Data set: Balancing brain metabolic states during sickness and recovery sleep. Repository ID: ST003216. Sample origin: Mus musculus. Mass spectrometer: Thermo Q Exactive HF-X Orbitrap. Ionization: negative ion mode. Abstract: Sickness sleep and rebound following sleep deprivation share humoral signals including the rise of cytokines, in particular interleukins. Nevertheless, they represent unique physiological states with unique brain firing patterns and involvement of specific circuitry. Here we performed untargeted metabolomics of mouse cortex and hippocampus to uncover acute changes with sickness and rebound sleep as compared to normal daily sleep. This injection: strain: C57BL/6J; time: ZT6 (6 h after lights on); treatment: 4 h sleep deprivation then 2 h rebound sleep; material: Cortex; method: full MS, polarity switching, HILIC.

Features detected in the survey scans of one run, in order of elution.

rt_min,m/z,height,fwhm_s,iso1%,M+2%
1.92,171.066,7.7e5,11,-,-
1.92,139.016,3.4e5,9,-,-
1.94,73.029,2.1e6,8,-,-
1.94,75.003,7.7e5,3,-,-
1.94,306.076,3.1e5,15,-,-
1.96,75.014,1.4e6,3,-,-
1.98,377.142,5.5e5,15,13,-
2.00,129.092,2.6e6,9,-,-
2.01,172.958,3.9e5,20,-,-
2.03,157.123,4.1e6,3,-,-
2.03,93.034,3.9e6,4,-,-
2.07,121.029,3.7e6,6,-,-
2.09,248.973,2.9e5,11,-,-
2.14,105.056,6.4e5,104,-,-
2.14,152.035,5.9e5,112,-,-
2.16,143.108,3.4e6,13,-,-
2.16,73.030,2.4e6,4,-,-
2.18,84.009,1.9e6,52,-,-
2.18,123.902,4.4e5,30,-,-
2.20,105.936,5.9e5,17,-,-
2.22,157.123,4.4e6,18,-,-
2.22,129.092,2.6e6,12,-,-
2.22,150.004,4.0e5,7,-,-
2.22,108.996,3.0e5,35,-,-
2.24,128.035,2.9e6,24,-,-
2.24,75.020,1.0e6,7,-,-
2.31,121.029,4.4e6,15,-,-
2.31,219.175,3.4e6,36,-,-
2.33,106.041,1.4e6,9,-,-
2.35,93.034,4.1e6,24,-,-
2.37,143.108,3.6e6,13,-,-
2.39,87.045,3.6e6,10,-,-
2.39,138.019,3.2e6,9,-,-
2.39,89.024,2.5e6,17,-,-
2.39,171.139,1.7e6,121,-,-
2.41,121.029,4.3e6,6,-,-
2.41,75.014,3.9e6,4,-,-
2.41,179.011,1.6e6,48,-,-
2.42,75.014,4.2e6,7,-,-
2.42,129.092,2.7e6,4,-,-
2.42,75.020,8.2e5,6,-,-
2.42,91.030,3.0e5,7,-,-
2.46,87.045,3.4e6,9,-,-
2.50,157.051,3.9e5,4,-,-
2.50,159.067,3.8e5,4,-,-
2.52,124.991,5.0e5,15,-,-
2.54,93.034,3.9e6,21,-,-
2.54,75.010,2.9e6,15,13,-
2.54,121.041,1.6e6,11,-,-
2.54,109.041,1.6e6,7,-,-
2.54,133.052,9.5e5,8,-,-
2.54,92.025,8.1e5,8,-,-
2.54,171.067,5.0e5,7,-,-
2.56,75.014,3.3e6,4,-,-
2.57,157.123,4.6e6,24,-,-
2.57,101.061,4.4e6,10,-,-
2.57,138.020,2.9e6,31,-,-
2.57,75.020,5.8e5,9,-,-
2.57,74.997,4.6e5,8,-,-
2.57,135.971,3.5e5,35,-,-
2.59,91.030,3.8e6,6,-,-
2.59,73.029,2.4e6,33,-,-
2.59,133.052,1.9e6,4,-,-
2.59,105.046,1.6e6,7,-,-
2.59,130.041,1.5e6,6,-,-
2.59,173.083,5.5e5,6,-,-
2.59,116.025,5.1e5,7,-,-
2.59,106.032,3.4e5,9,-,-
2.61,147.067,1.0e6,4,-,-
2.61,76.988,9.8e5,4,-,-
2.61,171.068,7.6e5,4,-,-
2.63,255.233,4.6e6,15,-,-
2.63,143.108,3.5e6,44,-,-
2.63,253.217,4.9e5,39,22,-
2.65,101.061,4.5e6,22,-,-
2.65,239.140,4.5e5,38,-,-
2.65,115.004,3.2e5,12,-,-
2.67,130.944,5.1e5,8,-,-
2.67,116.928,4.8e5,28,-,-
2.67,115.921,4.1e5,10,-,-
2.69,241.072,5.9e5,22,-,-
2.71,82.041,3.2e6,6,-,-
2.71,145.052,3.1e6,6,-,-
2.71,107.044,2.8e6,4,-,-
2.71,120.057,2.6e6,4,-,-
2.71,117.056,2.3e6,15,6,-
2.71,133.052,2.2e6,4,-,-
2.71,121.041,2.2e6,10,-,-
2.71,75.003,1.5e6,11,-,-
2.71,147.067,1.5e6,3,-,-
2.71,84.009,1.3e6,4,-,-
2.71,166.994,1.3e6,188,-,-
2.71,122.036,9.3e5,8,-,-
2.71,524.278,7.1e5,10,35,-
2.72,136.051,1.9e6,10,-,-
2.72,159.068,1.3e6,6,-,-
2.72,171.067,1.1e6,7,-,-
2.72,138.067,8.2e5,13,-,-
2.74,150.004,3.1e5,8,-,-
2.76,255.233,4.1e6,69,-,-
